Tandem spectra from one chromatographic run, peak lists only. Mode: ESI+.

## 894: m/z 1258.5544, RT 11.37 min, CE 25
135.9804[69]
221.9317[75]
263.0449[73]
357.3261[67]
484.0692[83]
502.7972[68]
522.1107[66]
550.5787[72]
581.4568[70]
863.5125[65]
870.4831[74]
1129.9285[100]

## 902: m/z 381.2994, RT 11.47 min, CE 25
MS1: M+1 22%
119.0010[6]
124.9290[6]
213.1963[6]
229.1627[6]
381.2996[100]

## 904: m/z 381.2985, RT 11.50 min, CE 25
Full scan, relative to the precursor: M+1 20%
197.9617[5]
213.9718[4]
298.8233[5]
340.1579[6]
368.0052[5]
381.2999[100]

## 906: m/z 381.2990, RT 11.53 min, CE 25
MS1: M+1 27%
107.0446[5]
306.8163[5]
353.0548[5]
381.2995[100]

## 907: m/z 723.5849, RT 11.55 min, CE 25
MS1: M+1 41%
119.0075[7]
140.9413[8]
186.1814[8]
231.8589[8]
249.1757[10]
270.2582[7]
288.8120[8]
340.3236[11]
427.3275[7]
465.7664[8]
690.6657[7]
723.5865[100]

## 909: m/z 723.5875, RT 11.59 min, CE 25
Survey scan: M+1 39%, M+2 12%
135.8500[10]
148.9553[10]
161.8768[11]
255.3011[11]
340.3203[27]
477.0900[12]
723.5862[100]

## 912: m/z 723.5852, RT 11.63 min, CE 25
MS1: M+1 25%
132.0018[12]
172.0071[15]
300.7872[12]
337.9805[14]
342.1635[13]
481.7717[12]
693.9236[13]
723.5878[100]

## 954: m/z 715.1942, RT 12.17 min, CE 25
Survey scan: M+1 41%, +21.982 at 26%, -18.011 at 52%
121.0280[80]
126.9464[14]
135.0016[18]
152.1496[15]
156.9359[14]
159.0217[13]
169.9102[17]
177.8591[16]
222.9129[14]
363.9090[13]
368.0965[15]
517.4742[17]
603.2971[17]
697.1836[100]
712.4774[14]

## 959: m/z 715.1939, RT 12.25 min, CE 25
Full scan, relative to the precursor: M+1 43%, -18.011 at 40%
120.9530[15]
121.0280[100]
191.0237[11]
260.9088[12]
273.0341[13]
353.2657[14]
524.4568[12]
649.6724[13]
658.8032[14]
697.1826[85]
698.3140[13]

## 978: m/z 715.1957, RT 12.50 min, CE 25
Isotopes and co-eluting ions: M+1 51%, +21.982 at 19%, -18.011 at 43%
121.0279[88]
129.1556[12]
161.1057[13]
166.8562[14]
178.0245[13]
202.8854[15]
220.9922[13]
279.8926[13]
572.5324[14]
673.3185[15]
697.1850[100]

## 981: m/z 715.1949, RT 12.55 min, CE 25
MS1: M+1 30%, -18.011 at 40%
121.0280[100]
122.8687[15]
153.1489[13]
198.2023[12]
265.8720[12]
277.3006[14]
293.1795[13]
326.8681[14]
371.7284[14]
635.4026[12]
697.1843[93]

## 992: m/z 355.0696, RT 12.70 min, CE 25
122.0840[25]
130.0608[19]
141.1391[20]
182.2305[21]
249.7159[21]
280.0557[19]
285.0093[56]
355.0691[100]

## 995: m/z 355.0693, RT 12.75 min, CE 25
109.1156[13]
133.1043[30]
146.8612[13]
147.0668[13]
188.2385[11]
328.2207[14]
345.0636[24]
355.0692[100]

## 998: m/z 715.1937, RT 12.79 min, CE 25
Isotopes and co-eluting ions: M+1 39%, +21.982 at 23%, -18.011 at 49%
110.0428[11]
113.0379[10]
121.0279[100]
139.0088[11]
187.1487[11]
252.9131[12]
282.9989[11]
314.7384[13]
326.9353[12]
349.7100[12]
354.9508[15]
433.1376[11]
539.2968[12]
593.4017[13]
697.1843[92]

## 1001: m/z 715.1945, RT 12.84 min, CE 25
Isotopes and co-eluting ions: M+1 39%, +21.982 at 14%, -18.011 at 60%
120.9756[16]
121.0281[99]
166.1636[12]
170.9279[12]
233.8958[13]
239.7564[12]
323.1499[12]
422.3969[15]
453.4934[13]
507.6199[13]
624.1868[15]
697.1831[100]
704.7305[13]

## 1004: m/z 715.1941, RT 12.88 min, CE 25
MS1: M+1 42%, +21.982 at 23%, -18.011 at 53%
121.0279[57]
214.0582[10]
293.8398[10]
296.1552[13]
416.8247[12]
471.8101[12]
697.1839[100]

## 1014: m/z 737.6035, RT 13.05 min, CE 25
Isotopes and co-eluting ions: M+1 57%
116.1065[25]
168.0401[9]
219.0507[9]
281.7350[8]
341.3452[8]
345.9996[11]
672.6339[9]
737.6028[100]

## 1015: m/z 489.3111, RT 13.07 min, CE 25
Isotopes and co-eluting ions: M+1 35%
103.0712[10]
158.9654[13]
209.9754[10]
212.8240[11]
214.9967[11]
228.2622[11]
268.6985[10]
285.0894[11]
433.2494[51]
450.1974[11]
489.3115[100]

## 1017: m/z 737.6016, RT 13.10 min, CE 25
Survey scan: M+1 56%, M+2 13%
116.1067[28]
159.2004[6]
236.9972[6]
340.3210[14]
382.7103[7]
457.2281[6]
465.9912[7]
577.0319[6]
647.3467[6]
667.7062[6]
715.6456[6]
737.6031[100]

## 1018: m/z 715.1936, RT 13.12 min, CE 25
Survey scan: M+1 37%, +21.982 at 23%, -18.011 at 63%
113.8525[12]
121.0278[100]
140.0137[14]
183.2090[13]
333.6617[14]
443.9986[14]
697.1821[86]

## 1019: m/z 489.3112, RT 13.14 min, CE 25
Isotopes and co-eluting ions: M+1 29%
113.9917[18]
226.0535[17]
380.0078[20]
433.2481[42]
465.8114[18]
489.3108[100]

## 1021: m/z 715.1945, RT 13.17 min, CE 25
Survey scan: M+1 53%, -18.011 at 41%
115.9784[13]
121.0280[94]
179.2226[15]
219.1482[13]
305.7392[12]
331.2025[17]
599.4719[15]
697.1844[100]

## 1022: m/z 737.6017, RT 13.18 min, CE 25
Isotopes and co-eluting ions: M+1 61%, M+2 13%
111.0371[11]
116.1065[23]
191.1535[13]
192.1883[13]
273.1993[13]
358.1222[13]
465.1488[12]
469.5530[14]
737.6038[100]

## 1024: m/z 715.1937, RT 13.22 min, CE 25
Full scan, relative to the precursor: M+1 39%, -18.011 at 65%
121.0279[76]
150.8748[11]
175.1801[11]
195.1395[11]
198.8428[13]
199.1675[11]
322.6839[11]
332.7173[11]
435.0391[13]
574.3254[11]
610.4959[10]
638.1424[10]
648.0770[10]
697.1826[100]

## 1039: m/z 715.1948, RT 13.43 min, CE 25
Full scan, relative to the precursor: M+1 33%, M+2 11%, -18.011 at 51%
121.0282[91]
127.0000[13]
141.0678[14]
154.1395[12]
183.0842[12]
184.0878[13]
513.5163[15]
666.0884[12]
697.1849[100]

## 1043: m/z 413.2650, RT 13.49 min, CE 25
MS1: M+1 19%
123.9569[6]
123.9634[7]
131.9521[7]
133.8242[9]
215.0662[7]
230.7959[8]
288.9145[10]
413.2653[100]

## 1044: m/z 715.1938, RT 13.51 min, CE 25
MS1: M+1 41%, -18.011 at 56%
121.0280[100]
121.9622[11]
159.9508[11]
160.9850[11]
182.0142[10]
265.2423[10]
313.0892[13]
370.3180[14]
469.9020[11]
587.9925[10]
588.0582[10]
686.7690[10]
697.1830[85]

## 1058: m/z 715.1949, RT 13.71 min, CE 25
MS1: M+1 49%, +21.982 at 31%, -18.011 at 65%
121.0281[93]
125.8689[13]
184.8811[15]
196.8841[13]
309.7495[14]
342.9115[13]
357.9263[14]
697.1835[100]
701.5143[14]

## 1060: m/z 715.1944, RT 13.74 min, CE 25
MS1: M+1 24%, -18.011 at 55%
101.1403[10]
115.0365[13]
121.0278[75]
131.8856[12]
241.9948[16]
275.8906[11]
298.0879[11]
347.3649[13]
408.0424[12]
519.4357[12]
697.1858[100]

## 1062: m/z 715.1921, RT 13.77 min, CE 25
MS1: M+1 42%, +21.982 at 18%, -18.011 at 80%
121.0279[100]
172.9425[11]
247.7430[12]
354.1012[11]
392.9030[12]
395.7260[12]
518.9616[12]
674.6705[11]
697.1819[91]
702.3257[15]

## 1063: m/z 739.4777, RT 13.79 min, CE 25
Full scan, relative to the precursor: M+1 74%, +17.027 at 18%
106.8872[24]
119.0851[100]
138.0702[25]
174.9311[24]
300.8736[35]
348.9867[36]
412.9441[33]
470.7872[36]
482.9709[31]
501.1068[29]
553.6112[34]
725.8136[31]
739.4827[36]

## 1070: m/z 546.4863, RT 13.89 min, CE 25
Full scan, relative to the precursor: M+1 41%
139.9443[11]
167.0371[10]
172.1152[9]
224.8657[8]
228.7590[9]
300.9950[10]
340.8539[7]
368.1245[8]
448.9600[9]
480.6862[7]
528.4778[11]
546.4871[100]

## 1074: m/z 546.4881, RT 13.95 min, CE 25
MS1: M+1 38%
155.9752[10]
159.1192[12]
244.1342[10]
287.1074[9]
394.8088[11]
420.8297[12]
445.0963[9]
495.4458[9]
546.4878[100]

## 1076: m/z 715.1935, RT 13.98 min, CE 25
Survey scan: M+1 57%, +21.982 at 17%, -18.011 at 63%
102.8592[13]
121.0279[84]
272.1587[12]
278.8895[13]
314.8296[12]
329.2325[18]
430.9752[13]
490.0200[11]
493.5196[12]
525.7490[17]
580.1841[11]
680.5916[15]
697.1838[100]

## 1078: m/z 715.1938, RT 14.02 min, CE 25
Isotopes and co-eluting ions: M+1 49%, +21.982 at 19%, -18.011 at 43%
121.0280[89]
163.9715[13]
173.8078[12]
180.0271[12]
248.0621[12]
258.7398[13]
388.9327[14]
457.9077[12]
556.4326[12]
697.1851[100]
706.8965[14]

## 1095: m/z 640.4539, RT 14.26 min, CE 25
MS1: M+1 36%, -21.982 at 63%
122.9772[6]
176.0880[6]
194.8507[7]
205.9997[7]
209.0432[7]
263.0704[7]
294.8229[6]
306.1720[7]
332.0033[8]
444.8114[8]
621.1628[10]
621.4914[9]
638.4380[15]
640.4540[100]

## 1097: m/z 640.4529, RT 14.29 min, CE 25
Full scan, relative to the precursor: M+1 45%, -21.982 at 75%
103.9100[5]
172.8306[5]
225.7388[6]
227.2711[6]
415.0416[7]
425.2091[7]
621.1522[13]
638.4331[6]
640.4525[100]

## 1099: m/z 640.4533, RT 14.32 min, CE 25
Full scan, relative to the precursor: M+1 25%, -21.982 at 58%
118.0080[4]
159.0907[3]
193.9530[3]
207.8683[4]
373.7561[3]
374.7499[4]
419.1127[4]
425.4777[3]
427.5056[3]
533.5676[3]
621.1583[6]
622.1502[5]
640.4537[100]

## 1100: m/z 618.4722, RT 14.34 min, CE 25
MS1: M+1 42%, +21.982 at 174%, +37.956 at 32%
231.7692[87]
296.7498[97]
308.9283[100]
344.7022[90]
509.7844[95]
535.8649[83]
565.0107[77]

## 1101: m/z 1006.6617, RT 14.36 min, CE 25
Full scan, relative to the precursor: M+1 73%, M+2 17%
108.8752[94]
116.9588[83]
151.9617[81]
186.8977[79]
415.1624[88]
461.7640[95]
477.0621[90]
508.9033[92]
575.7595[97]
599.3176[100]
844.6839[89]

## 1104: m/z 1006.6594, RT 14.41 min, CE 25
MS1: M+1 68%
298.9980[86]
323.1111[99]
460.6870[84]
698.3126[94]
852.9648[100]
893.6026[82]

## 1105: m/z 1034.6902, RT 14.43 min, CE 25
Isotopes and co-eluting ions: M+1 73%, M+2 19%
166.8629[79]
241.1757[100]
249.8157[68]
379.2959[73]
397.1747[66]
607.5459[70]
725.6201[60]
769.7060[72]
790.2906[69]
822.2551[85]
953.0923[79]
1034.7028[98]

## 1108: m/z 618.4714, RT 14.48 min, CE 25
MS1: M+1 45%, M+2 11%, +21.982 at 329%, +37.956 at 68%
174.2078[88]
174.8183[73]
286.0734[80]
309.0288[82]
330.2466[100]
381.4093[96]
448.3486[89]
581.5804[83]

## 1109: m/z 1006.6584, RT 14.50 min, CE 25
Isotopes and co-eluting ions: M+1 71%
156.9973[95]
194.7957[89]
329.3681[92]
551.2823[95]
637.2220[100]
680.3948[95]
702.5455[95]
781.8311[88]
847.8341[100]

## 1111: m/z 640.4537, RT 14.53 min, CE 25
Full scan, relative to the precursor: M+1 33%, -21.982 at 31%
103.9044[2]
111.1392[2]
112.0079[2]
117.8737[2]
199.2478[2]
309.8093[3]
404.8071[2]
548.5762[2]
606.8223[3]
621.1557[5]
640.4536[100]

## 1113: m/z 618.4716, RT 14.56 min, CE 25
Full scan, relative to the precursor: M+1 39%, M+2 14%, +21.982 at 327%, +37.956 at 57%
114.1131[92]
131.9686[83]
151.0118[83]
172.1435[84]
248.1491[100]
297.7941[92]
334.9068[79]
346.4245[86]
349.7589[96]
466.5712[90]
558.6303[91]
569.2762[84]

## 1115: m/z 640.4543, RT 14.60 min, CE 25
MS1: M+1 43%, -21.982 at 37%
117.8671[6]
200.0707[5]
220.0833[4]
289.8063[6]
369.9650[5]
436.4503[5]
555.1711[5]
640.4534[100]

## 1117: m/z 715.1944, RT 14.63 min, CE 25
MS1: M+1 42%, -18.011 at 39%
121.0281[84]
138.9097[12]
151.9959[13]
244.8909[15]
311.7715[14]
577.4046[13]
615.8065[14]
697.1838[100]
701.5087[13]
701.6051[11]

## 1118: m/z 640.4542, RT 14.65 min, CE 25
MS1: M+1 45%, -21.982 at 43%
118.0871[10]
249.2035[9]
286.3443[10]
407.7237[10]
492.0950[8]
640.4542[100]

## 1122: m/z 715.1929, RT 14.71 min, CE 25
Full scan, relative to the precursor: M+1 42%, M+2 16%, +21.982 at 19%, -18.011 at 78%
100.0268[15]
121.0281[100]
122.0670[14]
135.8558[12]
227.8796[13]
228.2519[13]
270.7518[13]
278.7661[15]
294.7940[13]
392.9428[13]
438.7710[16]
448.4072[14]
469.1211[13]
646.4762[13]
697.1819[96]

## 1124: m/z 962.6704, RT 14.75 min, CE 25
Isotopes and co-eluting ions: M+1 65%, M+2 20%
149.0953[11]
183.9759[13]
208.2612[12]
369.2271[14]
387.8355[14]
404.3819[12]
418.7845[14]
640.6157[13]
664.2642[16]
962.6697[100]

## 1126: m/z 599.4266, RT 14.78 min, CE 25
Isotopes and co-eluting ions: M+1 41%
151.8036[3]
167.9704[3]
263.1289[4]
270.9811[3]
455.8333[3]
488.4963[4]
511.1262[3]
599.4272[100]

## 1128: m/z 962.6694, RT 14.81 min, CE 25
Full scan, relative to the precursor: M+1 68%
122.8663[6]
124.9137[5]
172.9221[7]
322.2982[7]
333.8770[6]
342.1754[6]
428.7017[6]
485.1716[7]
876.5750[6]
962.6680[100]

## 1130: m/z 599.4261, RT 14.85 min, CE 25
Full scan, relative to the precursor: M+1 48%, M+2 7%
128.0650[2]
133.1221[2]
146.0706[2]
269.0222[2]
269.0364[2]
269.1390[2]
293.2930[3]
381.0779[2]
383.1196[2]
496.3839[2]
599.4277[100]

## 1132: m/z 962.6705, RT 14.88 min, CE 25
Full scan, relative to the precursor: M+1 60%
221.9341[9]
249.8656[9]
259.1656[13]
349.2231[10]
561.0291[10]
641.0444[10]
646.0956[12]
883.6770[12]
962.6694[100]

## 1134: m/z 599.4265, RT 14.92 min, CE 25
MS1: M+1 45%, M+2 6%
128.8275[2]
261.8090[2]
269.3321[2]
495.0842[3]
599.4272[100]

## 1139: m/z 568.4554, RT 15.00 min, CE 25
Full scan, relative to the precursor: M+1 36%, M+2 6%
123.1164[9]
170.9384[5]
183.0127[4]
312.0959[7]
368.3523[61]
369.3558[10]
389.4099[5]
568.4567[100]

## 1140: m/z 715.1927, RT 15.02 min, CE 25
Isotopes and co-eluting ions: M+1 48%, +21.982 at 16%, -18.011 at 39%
121.0281[100]
132.8556[13]
194.0885[12]
314.7622[11]
320.9371[13]
385.1227[13]
388.4776[13]
462.6999[12]
546.8650[12]
637.5087[13]
684.6508[13]
697.1860[83]

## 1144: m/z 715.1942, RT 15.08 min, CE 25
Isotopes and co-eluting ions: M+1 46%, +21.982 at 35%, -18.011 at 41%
121.0281[82]
153.1257[12]
198.9589[12]
244.7529[12]
299.8367[12]
330.8896[13]
400.8758[14]
601.1313[13]
643.2180[15]
697.1824[100]

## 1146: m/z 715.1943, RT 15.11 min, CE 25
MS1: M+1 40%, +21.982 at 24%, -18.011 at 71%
121.0278[70]
126.1130[12]
166.9517[11]
180.0859[10]
377.6813[12]
480.9113[12]
661.2863[10]
697.1844[100]

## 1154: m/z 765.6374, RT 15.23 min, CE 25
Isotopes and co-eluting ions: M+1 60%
116.1064[23]
145.9074[10]
204.0816[10]
252.0397[11]
493.5672[10]
561.5197[11]
765.6342[100]

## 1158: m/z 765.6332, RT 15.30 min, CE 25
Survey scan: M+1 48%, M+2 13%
116.1066[27]
129.9531[11]
179.8832[10]
274.3243[11]
395.0410[14]
522.0572[12]
591.7083[15]
765.6327[100]

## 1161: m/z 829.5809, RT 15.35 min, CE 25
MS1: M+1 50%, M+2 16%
382.3209[69]
419.1883[70]
459.0643[92]
494.1183[100]
498.5108[80]
567.2454[71]
596.3696[99]
718.2903[86]
792.1591[90]

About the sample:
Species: Hevea collina
Acquired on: Thermo LTQ XL
Material: latex
Method: positive mode, reversed phase C18
This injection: chromatography: Reversed phase; CERI L-column3 C18 Metal-Free column (100 x 2mm, 2µm); sample source: Latex; species: H. collina
Data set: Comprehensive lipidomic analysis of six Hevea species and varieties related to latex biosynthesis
